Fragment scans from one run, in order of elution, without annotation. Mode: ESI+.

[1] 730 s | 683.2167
683.216:100 81.068:8 151.035:6 373.099:6 681.220:6 611.418:5 300.088:5 436.193:5 618.751:5 225.044:5 357.062:5 539.676:5 145.117:5 281.065:5 544.102:5 625.133:5 653.823:5 335.124:4 577.535:4 581.230:4 140.069:4 359.022:4

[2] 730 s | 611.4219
611.420:100 608.185:12 609.405:5 609.256:4 608.357:4 286.179:4 572.429:4 272.696:4 564.382:4 604.462:4 272.189:3 359.025:3 192.180:3 282.822:3 394.982:3 115.111:3 289.229:3 93.070:3 174.153:3 506.340:3 535.331:3 548.673:3

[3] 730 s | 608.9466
607.187:100 503.303:63 607.288:59 173.147:54 243.180:51 183.113:44 214.155:43 460.969:41 81.033:40 600.441:40 99.042:35 152.079:35 369.261:35 561.322:35 606.262:34 228.130:32 381.160:32 606.170:32 321.118:31 551.312:31 608.940:31 81.023:29

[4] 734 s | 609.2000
609.204:100 164.916:18 178.121:18 607.172:17 110.099:13 411.352:11 343.341:10 185.884:10 607.238:10 431.289:9 553.141:9 289.247:9 516.372:9 593.179:9 606.919:9 149.041:8 356.075:8 389.388:8 455.307:8 313.203:8 606.281:8 607.415:8

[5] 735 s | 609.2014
609.201:100 225.055:18 469.335:18 606.533:16 176.054:14 295.112:14 346.799:12 369.257:12 594.248:12 83.086:11 267.003:11 444.256:11 476.773:11 441.288:9 478.760:9 607.238:9 313.279:9 606.412:8 375.029:8 437.352:7 567.210:7 607.183:7

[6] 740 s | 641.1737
641.171:100 639.153:26 638.221:16 639.194:13 301.056:12 199.153:11 137.103:9 639.358:9 227.038:8 302.058:8 171.093:8 473.284:8 639.075:8 173.153:7 225.069:7 482.948:7 519.404:7 101.095:7 203.141:7 227.234:7 231.129:7 88.050:6

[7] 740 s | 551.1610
551.160:100 371.105:45 223.059:18 225.042:17 372.094:17 344.766:14 355.069:14 229.040:14 207.027:13 356.210:13 482.506:13 299.045:12 203.074:11 373.091:11 430.086:11 265.014:10 268.974:10 431.085:10 445.121:10 248.094:9 301.043:9 184.887:9

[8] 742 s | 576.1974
225.041:100 239.094:86 295.101:59 576.194:36 221.086:32 296.102:25 167.054:23 299.061:18 355.073:18 226.048:18 360.032:18 313.107:16 285.002:15 263.091:12 149.042:12 190.071:12 223.062:11 241.093:11 363.171:10 497.329:9 282.272:9 191.004:8

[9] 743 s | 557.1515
557.153:100 223.058:8 357.067:8 224.061:6 225.057:6 301.062:5 287.007:5 300.057:5 285.032:5 372.104:5 299.062:5 241.091:4 374.102:3 373.088:3 357.277:3 226.055:3 359.029:3 227.031:3 297.083:3 371.109:3 267.027:3 375.068:3

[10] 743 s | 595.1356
299.061:100 225.041:47 355.069:47 297.080:33 300.062:30 281.050:22 223.063:19 356.068:18 285.009:18 283.031:13 301.059:12 227.035:11 266.998:10 207.032:9 357.068:8 298.083:8 209.011:5 224.064:5 265.019:5 268.001:5 268.977:4 226.044:4

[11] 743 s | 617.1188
617.118:100 299.060:8 301.059:7 225.042:6 300.060:6 223.063:5 281.051:5 226.045:5 355.069:4 358.070:4 357.072:3 268.995:3 375.077:3 303.057:2 297.074:2 283.056:2 298.077:2 192.001:2 268.028:2 356.070:2 268.966:2 227.026:2

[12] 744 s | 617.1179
617.118:100 299.070:5 357.065:4 297.081:4 225.041:3 223.065:3 356.071:3 227.041:3 301.057:2 355.066:2 373.101:2 115.110:2 300.067:2 226.040:2 298.085:2 302.060:1 614.165:1 207.032:1 283.033:1 224.060:1 358.069:1 375.069:1

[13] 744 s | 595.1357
299.061:100 225.042:49 355.069:41 300.061:30 297.081:25 223.064:25 281.049:24 301.058:19 267.000:18 285.006:16 357.068:14 356.068:12 226.041:11 283.031:9 207.033:9 265.016:8 209.012:8 298.082:7 282.058:6 227.033:5 224.065:5 593.177:5

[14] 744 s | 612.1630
299.061:100 355.068:54 225.043:50 297.083:46 223.061:35 285.007:26 300.063:20 298.083:19 301.059:17 356.071:15 357.067:14 281.049:13 283.030:10 371.099:10 302.060:9 265.012:9 266.995:9 373.089:9 209.011:9 227.029:9 224.059:8 207.032:8

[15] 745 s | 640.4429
640.445:100 115.110:6 638.175:6 637.256:5 286.010:4 505.299:4 638.450:4 630.445:4 80.946:3 117.088:3 289.169:3 300.061:3 225.038:3 285.012:3 355.066:3 433.349:3 214.154:3 445.433:3 173.152:3 266.996:3 487.313:3 184.882:2

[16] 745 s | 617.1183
617.119:100 299.077:7 298.081:4 301.056:4 225.042:4 357.068:4 297.082:3 223.062:3 300.062:3 356.071:2 355.059:2 373.098:2 226.044:2 224.062:1 227.043:1 358.073:1 302.053:1 268.995:1 175.135:1 375.073:1 615.165:1 285.030:1

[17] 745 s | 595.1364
299.060:100 225.041:46 355.069:42 297.082:37 281.049:32 223.063:22 300.059:22 285.008:16 283.029:15 301.055:14 356.068:12 266.999:11 371.098:10 357.071:9 207.033:8 265.019:8 226.040:8 224.067:7 298.087:7 268.973:7 284.021:7 358.065:6

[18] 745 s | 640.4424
640.443:100 173.148:7 115.112:4 637.943:4 579.825:3 309.213:3 167.063:3 360.789:3 638.167:3 358.079:3 503.306:3 231.201:2 413.179:2 616.107:2 638.448:2 479.273:2 173.975:2 299.065:2 311.218:2 330.220:2 580.097:2 207.033:2

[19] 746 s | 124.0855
124.085:100 110.927:2

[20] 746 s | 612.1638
299.061:100 225.042:64 223.062:60 355.069:59 297.081:56 356.074:34 300.062:24 207.029:23 281.050:22 298.080:21 371.103:18 224.062:17 209.011:16 357.064:16 285.013:15 283.029:14 373.078:12 227.043:12 267.001:11 372.101:10 301.057:8 265.021:8

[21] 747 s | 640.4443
640.446:100 637.186:4 620.354:4 173.147:3 243.171:3 184.910:3 231.190:3 356.079:3 589.391:3 451.007:2 174.160:2 543.388:2 302.823:2 117.089:2 195.117:2 625.057:2 155.066:2 289.179:2 638.085:2 225.053:2 282.068:2 600.102:2

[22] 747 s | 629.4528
627.157:100 543.096:39 173.153:26 117.091:24 544.088:21 99.077:15 185.142:14 214.140:11 429.271:11 594.891:11 371.241:10 487.313:10 605.252:10 298.280:9 328.952:9 545.103:9 546.070:9 118.093:9 150.046:9 233.175:9 284.806:8 369.262:8

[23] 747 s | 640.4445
640.444:100 115.109:5 81.030:3 185.127:2 636.854:2 637.158:2 273.194:2 567.263:2 637.963:2 389.244:2 629.954:2 214.152:2 225.044:1 424.744:1 638.478:1 240.101:1 162.904:1 508.331:1 412.915:1 485.352:1 545.286:1 629.518:1

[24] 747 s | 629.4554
627.155:100 214.157:36 243.184:36 371.232:28 543.087:27 173.155:27 559.410:26 503.351:22 185.150:18 499.803:17 173.136:16 335.094:16 626.417:16 272.189:16 542.468:15 386.948:14 197.110:14 163.072:12 356.063:12 487.338:12 442.304:12 447.333:12

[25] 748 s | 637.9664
173.155:100 115.111:61 635.081:60 635.214:60 532.179:49 635.419:49 596.050:47 634.456:42 167.052:38 449.281:38 534.934:38 117.093:35 184.888:35 330.218:34 305.093:32 292.168:30 355.065:30 605.250:30 118.092:29 122.056:29 290.061:29 325.970:29

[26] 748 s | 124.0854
124.085:100 83.060:2 84.055:1 110.942:1 115.961:1 92.931:1

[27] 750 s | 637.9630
636.377:100 635.216:25 495.365:16 229.147:16 175.097:16 263.166:15 332.077:14 429.141:14 494.371:14 362.179:13 428.253:12 159.132:12 505.334:12 159.059:11 366.285:11 148.064:11 333.250:11 518.273:11 621.415:11 478.984:11 197.090:10 375.298:10

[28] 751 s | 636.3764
636.385:100 467.375:60 214.152:40 109.100:33 151.085:26 634.393:24 424.316:21 467.417:21 495.376:20 282.823:19 115.110:19 451.160:19 115.073:18 290.067:17 617.417:17 634.131:16 215.996:16 310.252:16 450.185:16 149.106:15 373.232:15 167.052:14

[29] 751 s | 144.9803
121.964:100 144.980:26 131.961:18 123.964:9 133.959:5

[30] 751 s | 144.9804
121.964:100 144.981:20 131.960:16 123.963:10 133.958:5

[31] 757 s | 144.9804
121.964:100 144.981:32 131.960:19 123.962:10

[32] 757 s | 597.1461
597.147:100 299.057:2 297.084:2 223.065:1 578.158:1 301.060:1 355.067:1 577.164:1 561.132:1 281.047:1 226.062:1 282.051:1 283.025:1 594.193:1 225.044:1 283.057:1 207.031:1

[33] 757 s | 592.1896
225.041:100 299.059:46 207.034:44 355.068:29 266.995:26 337.076:22 285.004:20 167.061:19 577.153:19 226.042:19 576.165:17 371.100:15 223.064:15 560.134:15 261.079:14 297.084:13 400.995:13 420.995:12 575.156:11 209.011:11 357.074:10 592.182:10

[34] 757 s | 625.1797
625.185:100 225.039:24 359.029:20 267.002:16 595.172:16 429.093:14 622.010:14 228.045:14 286.013:14 299.064:13 622.091:13 218.992:13 491.039:13 623.253:12 576.967:12 297.074:11 300.046:11 371.073:11 374.066:11 508.099:11 267.986:11 282.054:11

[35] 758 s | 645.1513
645.149:100 357.063:23 355.070:20 579.131:12 617.119:12 356.070:11 300.061:8 299.071:7 149.036:7 618.120:6 285.010:6 287.005:6 358.065:6 301.061:5 241.110:5 227.061:5 402.980:5 286.008:5 580.137:5 227.029:5 240.096:4 346.967:4

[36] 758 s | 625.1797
625.182:100 299.078:13 371.101:7 622.037:7 219.907:5 227.033:5 505.085:5 286.994:5 300.975:5 209.018:5 295.065:5 316.906:5 417.024:5 478.318:5 595.149:5 607.643:5 208.025:4 211.951:4 507.098:4 233.146:4 149.128:4 238.205:4

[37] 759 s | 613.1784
613.176:100 225.040:9 611.219:6 278.114:4 227.046:4 373.096:4 226.046:3 300.062:2 372.109:2 223.071:2 559.110:2 302.077:2 279.105:2 190.997:2 280.115:2 353.134:2 161.050:2 596.650:2 611.421:2 77.003:2 345.968:2 229.016:2

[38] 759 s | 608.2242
225.043:100 277.106:54 207.031:35 226.041:33 299.059:27 371.099:24 278.111:18 372.100:17 355.067:17 227.027:16 300.047:14 301.051:13 285.009:12 210.009:11 298.074:10 356.065:10 373.105:10 284.040:10 175.137:9 361.027:9 203.092:8 369.075:8

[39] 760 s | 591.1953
225.042:100 207.035:39 299.060:23 589.418:21 226.037:18 227.023:18 371.102:18 575.173:16 184.891:16 588.421:14 278.119:12 81.034:12 542.266:11 167.045:11 191.000:10 200.118:10 223.076:10 279.111:10 530.469:10 208.031:10 313.270:10 203.087:9

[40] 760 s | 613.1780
613.179:100 227.041:11 277.114:10 225.042:9 207.031:7 371.098:6 278.110:4 373.107:4 291.226:4 611.425:3 150.998:3 578.122:3 611.126:3 254.986:3 389.266:3 603.396:2 143.067:2 221.094:2 297.078:2 298.080:2 431.104:2 582.609:2

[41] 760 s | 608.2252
225.042:100 277.110:70 285.010:35 207.030:27 226.042:23 371.101:16 301.056:14 299.063:13 429.066:12 429.087:11 598.471:11 91.056:11 283.027:11 334.164:10 281.104:10 92.059:10 169.032:10 461.113:10 471.342:10 221.087:9 455.009:9 277.076:9

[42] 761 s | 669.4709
669.469:100 436.275:6 667.243:6 301.224:5 355.064:5 190.908:4 243.182:4 313.191:4 360.039:4 487.328:4 214.155:4 592.822:4 359.029:4 664.847:4 387.235:3 667.278:3 225.041:3 285.069:3 372.246:3 605.409:3 609.222:3 667.479:3

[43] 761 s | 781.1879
781.192:100 777.547:27 778.558:14 371.103:10 372.099:8 225.044:7 356.075:7 299.067:6 779.557:4 357.066:4 779.007:4 285.008:4 300.065:4 431.095:3 373.102:3 266.999:3 779.480:3 779.456:3 779.261:3 360.023:2 777.626:2 506.124:2

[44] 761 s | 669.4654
669.466:100 667.195:7 667.257:4 608.995:4 137.009:3 272.196:3 273.183:3 337.905:3 666.996:3 667.456:3 387.274:3 545.083:3 267.003:3 345.225:3 467.179:2 543.008:2 463.063:2 220.944:2 299.056:2 371.236:2 563.075:2 667.492:2

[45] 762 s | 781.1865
781.187:100 371.101:8 372.102:8 299.062:5 373.097:5 355.070:5 356.071:5 447.119:4 445.115:4 446.116:3 223.061:3 285.008:3 357.063:3 777.549:3 300.064:3 225.042:3 301.058:3 297.081:2 374.099:2 360.027:2 361.027:2 287.005:2

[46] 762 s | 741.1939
299.059:100 503.105:34 359.027:29 239.093:28 225.041:27 429.088:27 167.054:24 149.042:22 300.061:19 355.071:18 281.049:15 415.032:14 344.976:14 301.059:14 504.108:13 505.105:12 341.019:11 147.062:10 285.010:9 267.000:9 91.056:8 360.031:8

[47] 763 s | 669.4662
669.466:100 185.136:5 101.093:4 667.259:4 566.036:3 117.098:3 81.035:2 243.149:2 667.463:2 666.160:2 454.185:2 173.152:2 311.218:2 368.829:2 488.320:2 537.955:2 667.176:2 301.213:2 270.265:2 519.142:2 667.613:2 273.168:2

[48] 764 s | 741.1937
299.060:100 359.027:42 503.107:35 167.054:32 149.042:30 239.093:28 429.088:28 300.061:27 225.040:26 281.051:19 355.068:17 415.034:16 504.108:15 285.008:14 344.974:13 430.089:12 360.026:11 266.998:11 505.103:8 341.017:8 361.021:7 431.082:7

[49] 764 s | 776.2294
371.099:100 355.066:86 299.060:66 285.007:50 445.118:49 225.042:45 359.025:40 223.063:37 372.098:30 300.061:23 266.996:22 281.051:21 356.069:20 297.081:20 373.097:18 429.083:17 446.120:17 357.067:16 283.031:14 503.108:13 149.043:13 430.083:12

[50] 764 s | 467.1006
467.100:100 281.055:5 300.060:4 395.434:4 307.121:4 382.147:4 298.085:3 325.049:3 413.080:3 361.038:3 229.019:2 235.002:2 465.192:2

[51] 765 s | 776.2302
371.099:100 355.070:99 299.060:92 223.063:82 225.039:52 445.120:46 285.010:43 297.082:43 281.050:39 359.027:34 356.065:29 429.085:29 283.030:27 301.056:23 372.102:23 266.997:21 430.093:20 149.042:20 268.979:20 300.058:20 373.092:19 226.039:18

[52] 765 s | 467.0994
467.101:100 351.154:14 432.079:14 317.870:9 107.087:9 207.030:8 216.000:8 369.994:7 236.081:6 286.812:6 216.981:4

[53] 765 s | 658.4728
299.056:100 355.068:100 285.005:98 371.099:82 356.066:62 357.073:46 225.037:45 286.011:42 266.993:38 223.059:37 297.085:34 372.103:34 115.107:31 167.057:31 173.154:30 300.062:29 214.153:23 301.059:22 117.086:20 248.999:19 655.235:19 359.029:17

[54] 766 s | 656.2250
355.068:100 371.101:93 285.010:44 299.061:44 173.152:33 225.042:30 359.025:28 356.075:28 185.135:21 372.106:20 251.096:19 281.050:19 297.085:16 373.097:15 357.075:15 115.108:15 223.062:15 266.996:15 447.110:13 167.051:13 445.116:11 214.153:11

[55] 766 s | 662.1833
662.180:100 285.017:28 173.156:26 185.135:25 101.094:24 359.077:22 287.003:17 115.109:16 659.689:16 358.082:16 369.258:15 289.116:15 445.348:15 226.029:14 214.153:13 280.970:13 249.991:13 485.340:13 299.069:12 299.043:12 223.059:12 419.008:12

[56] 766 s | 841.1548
841.153:100 225.037:11 478.041:7 147.065:7 507.417:6 564.072:5 782.180:5 208.037:5 640.087:5 285.000:5 150.048:4 300.069:4 475.999:4 565.070:4 149.045:4 402.983:4 359.019:4 415.042:4 580.097:4 184.983:4 265.016:4 581.099:4

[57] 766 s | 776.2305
299.058:100 355.071:80 371.099:66 446.118:47 225.040:42 445.116:39 285.009:36 359.022:36 372.103:35 223.064:32 239.094:31 287.010:26 300.064:26 356.082:25 301.057:25 429.060:25 167.056:24 341.012:21 773.519:20 207.025:20 229.027:18 272.051:18

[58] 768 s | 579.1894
579.189:100 270.979:9 577.174:6 355.254:6 173.992:5 266.175:5 573.333:5 117.091:5 414.428:5 207.096:5 225.043:4 577.322:4 343.779:4 217.017:3 299.061:3 436.951:3 456.365:3 176.134:3 563.074:3 491.780:2

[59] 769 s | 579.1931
579.193:100 493.256:8 150.125:7 433.111:7 363.948:6 456.155:6 438.273:6 358.954:5 248.997:5 514.977:5 553.258:5 190.894:5 240.884:4 272.918:4 279.123:4 364.928:4 418.996:4 576.459:4 281.032:4 284.809:4 420.995:3

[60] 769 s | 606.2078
225.042:100 299.062:74 223.064:47 281.048:42 589.176:38 590.190:31 606.214:29 149.037:26 285.011:23 371.102:21 300.063:20 167.053:19 227.037:19 275.092:18 416.034:18 505.102:18 207.036:16 273.967:15 219.082:15 503.138:14 591.194:13 162.965:13

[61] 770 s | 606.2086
225.044:100 226.045:53 223.065:48 371.099:44 589.174:41 209.010:35 149.044:33 285.020:33 299.058:32 227.040:30 283.032:30 355.078:28 590.193:21 301.060:20 167.056:20 282.050:20 400.987:18 236.123:17 359.023:16 590.164:15 275.097:15 292.136:15

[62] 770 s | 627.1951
627.195:100 225.043:15 291.123:13 227.040:6 373.094:5 625.161:5 207.033:4 209.010:4 372.096:4 227.015:4 237.116:4 236.165:4 226.042:4 283.054:4 285.007:4 301.050:4 191.990:3 374.107:3 179.124:3 342.012:3 300.056:3 306.970:3

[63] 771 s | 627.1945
627.195:100 291.124:7 225.041:5 227.042:5 373.100:4 625.234:4 226.041:4 372.104:4 292.125:3 624.241:3 293.125:2 371.099:2 301.056:2 357.063:1 299.067:1 355.066:1 236.122:1 374.092:1 209.014:1 235.113:1 223.061:1 227.017:1

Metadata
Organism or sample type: Citrus sinensis
Mass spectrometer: maXis 4G
Preparation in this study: Leaf tissue extracted with ethanol; LC-MS on a maXis 4G QTOF, plate-based runs with ethanol blanks and pooled QC injections.
Run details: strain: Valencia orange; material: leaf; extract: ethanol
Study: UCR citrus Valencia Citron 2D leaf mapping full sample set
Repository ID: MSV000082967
